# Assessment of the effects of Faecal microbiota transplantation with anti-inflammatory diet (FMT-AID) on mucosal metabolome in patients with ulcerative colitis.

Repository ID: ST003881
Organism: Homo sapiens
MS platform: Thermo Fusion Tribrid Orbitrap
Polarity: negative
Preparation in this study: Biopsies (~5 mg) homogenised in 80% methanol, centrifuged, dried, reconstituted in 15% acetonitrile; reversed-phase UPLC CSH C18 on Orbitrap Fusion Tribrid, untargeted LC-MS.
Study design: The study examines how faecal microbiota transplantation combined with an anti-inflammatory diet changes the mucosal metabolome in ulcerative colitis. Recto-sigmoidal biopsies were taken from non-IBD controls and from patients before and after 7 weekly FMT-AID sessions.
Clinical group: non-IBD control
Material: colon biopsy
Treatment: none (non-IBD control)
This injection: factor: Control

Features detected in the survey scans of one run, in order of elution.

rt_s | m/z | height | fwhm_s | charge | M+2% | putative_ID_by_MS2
235 | 397.032 | 1.5e5 | 12 | 1 | 9 |
235 | 411.996 | 1.4e5 | 11 | 1 | - |
235 | 268.071 | 1.4e5 | 12 | - | - |
235 | 557.136 | 1.2e5 | 7 | 1 | - | C20H22N8NaO10-
235 | 403.048 | 1.1e5 | 16 | 1 | - |
235 | 550.165 | 1.0e5 | 9 | - | - |
237 | 282.085 | 1.2e6 | 11 | 1 | 1 | C10H12N5O5-
237 | 131.035 | 1.4e5 | 12 | 1 | - |
237 | 350.072 | 1.2e5 | 11 | 1 | - |
237 | 328.090 | 1.0e5 | 11 | 1 | - | C11H14N5O7-
239 | 346.056 | 3.0e5 | 20 | 1 | - | 3'-AMP, C10H14N5O7P [M-H]-
241 | 91.003 | 5.0e6 | 11 | - | - |
244 | 116.928 | 1.1e6 | 7 | - | - |
246 | 89.024 | 2.4e6 | 14 | - | - |
246 | 112.985 | 1.0e6 | 23 | - | - |
246 | 429.127 | 1.2e5 | 9 | 1 | - | C16H21N4O10-
248 | 91.003 | 5.2e6 | 29 | - | - |
253 | 548.104 | 2.3e5 | 14 | 1 | - |
253 | 145.931 | 1.1e5 | 337 | - | - |
258 | 116.928 | 1.2e6 | 27 | - | - |
258 | 159.939 | 1.0e5 | 284 | - | - |
260 | 160.935 | 3.9e5 | 286 | - | - |
262 | 283.069 | 3.7e5 | 13 | 1 | - |
264 | 164.072 | 2.7e5 | 13 | 1 | - |
264 | 232.059 | 2.0e5 | 13 | 1 | - | C9H11NO2 [M-H+HCOONa]-
264 | 294.030 | 1.6e5 | 13 | 1 | - |
264 | 117.928 | 1.5e5 | 474 | - | - |
264 | 308.994 | 1.2e5 | 14 | 1 | - |
265 | 587.126 | 2.2e5 | 9 | 1 | 3 |
265 | 274.093 | 1.2e5 | 9 | 1 | - |
267 | 112.985 | 1.1e6 | 27 | - | - |
267 | 571.131 | 1.7e5 | 9 | 1 | - |
273 | 91.003 | 5.3e6 | 11 | - | - |
273 | 116.928 | 1.2e6 | 23 | - | - |
274 | 651.098 | 1.2e5 | 45 | - | - |
274 | 287.089 | 9.2e4 | 11 | 1 | - |
276 | 89.024 | 2.4e6 | 12 | - | - | C3H5O3-
280 | 112.985 | 1.1e6 | 14 | - | - |
281 | 158.082 | 9.5e4 | 18 | 1 | - |
285 | 91.003 | 5.4e6 | 11 | - | - |
285 | 89.024 | 2.4e6 | 14 | - | - | C3H5O3-
290 | 214.049 | 9.8e4 | 368 | - | - | C5H13NO6P-
292 | 89.024 | 2.2e6 | 12 | - | - |
296 | 218.103 | 6.6e5 | 7 | 1 | - |
297 | 91.003 | 5.4e6 | 12 | - | - |
297 | 89.024 | 2.3e6 | 9 | - | - |
297 | 263.009 | 1.8e5 | 298 | - | - | C5H13O8P2-
297 | 285.909 | 1.0e5 | 323 | - | - |
301 | 116.928 | 1.2e6 | 23 | - | - |
303 | 89.024 | 2.1e6 | 9 | - | - | C3H5O3-
306 | 112.985 | 1.2e6 | 23 | - | - |
310 | 91.004 | 5.2e6 | 7 | - | - |
312 | 251.104 | 9.7e4 | 9 | 1 | - |
313 | 112.985 | 1.2e6 | 18 | - | - |
315 | 117.056 | 3.5e5 | 11 | 1 | - |
315 | 382.101 | 1.7e5 | 11 | 1 | - | S-N6-succinyladenosine, C14H17N5O8 [M-H]-
317 | 91.003 | 5.4e6 | 16 | - | - |
321 | 145.050 | 1.6e5 | 11 | - | - |
324 | 271.070 | 4.0e5 | 9 | 1 | - | C12H12N2NaO4-
324 | 203.083 | 3.6e5 | 9 | 1 | - | C11H12N2O2 [M-H]-
324 | 339.058 | 1.1e5 | 9 | 1 | - |
324 | 333.041 | 9.4e4 | 9 | 1 | - |
326 | 112.985 | 1.2e6 | 7 | - | - |
328 | 116.928 | 1.1e6 | 7 | - | - |
328 | 186.056 | 1.1e5 | 9 | 1 | - | C11H8NO2-
329 | 91.004 | 5.5e6 | 5 | - | - |
331 | 116.928 | 1.1e6 | 21 | - | - |
331 | 240.994 | 1.1e5 | 7 | - | - |
333 | 181.051 | 2.6e5 | 9 | 1 | - |
333 | 400.198 | 9.2e4 | 9 | 1 | - |
338 | 190.054 | 7.8e5 | 11 | 1 | 5 |
340 | 91.003 | 5.4e6 | 14 | - | - |
340 | 392.120 | 2.1e5 | 82 | 1 | - | C15H22NO11-
344 | 91.004 | 5.4e6 | 7 | - | - |
344 | 112.986 | 1.2e6 | 7 | - | - |
345 | 190.051 | 7.3e5 | 14 | 1 | - | C10H8NO3-
345 | 322.141 | 1.8e5 | 11 | 1 | - |
345 | 253.047 | 1.5e5 | 14 | 1 | - | C10H9N2O6-
347 | 204.030 | 3.3e5 | 9 | 1 | - | C10H6NO4-
347 | 160.040 | 2.6e5 | 9 | - | - |
354 | 684.304 | 2.5e5 | 9 | 1 | - | C29H46N7O10S-
354 | 416.215 | 2.3e5 | 9 | 1 | - | C17H30N5O7-
356 | 91.003 | 5.3e6 | 16 | - | - |
356 | 116.928 | 1.1e6 | 12 | - | - |
358 | 138.056 | 1.1e5 | 9 | - | - |
360 | 259.130 | 1.5e5 | 9 | 1 | 5 | C11H19N2O5-
365 | 91.004 | 5.5e6 | 7 | - | - |
365 | 89.024 | 2.1e6 | 14 | - | - | C3H5O3-
365 | 112.986 | 1.3e6 | 9 | - | - |
369 | 91.003 | 5.5e6 | 18 | - | - |
370 | 112.985 | 1.3e6 | 18 | - | - |
377 | 116.928 | 1.1e6 | 7 | - | - |
383 | 116.928 | 1.1e6 | 27 | - | - |
386 | 112.985 | 1.3e6 | 27 | - | - |
388 | 116.928 | 1.1e6 | 25 | - | - |
390 | 121.029 | 3.1e5 | 337 | 1 | - |
390 | 146.966 | 2.6e5 | 194 | - | - |
393 | 132.923 | 1.1e5 | 176 | - | - |
397 | 91.003 | 5.5e6 | 25 | - | - |
402 | 89.024 | 2.0e6 | 12 | - | - |
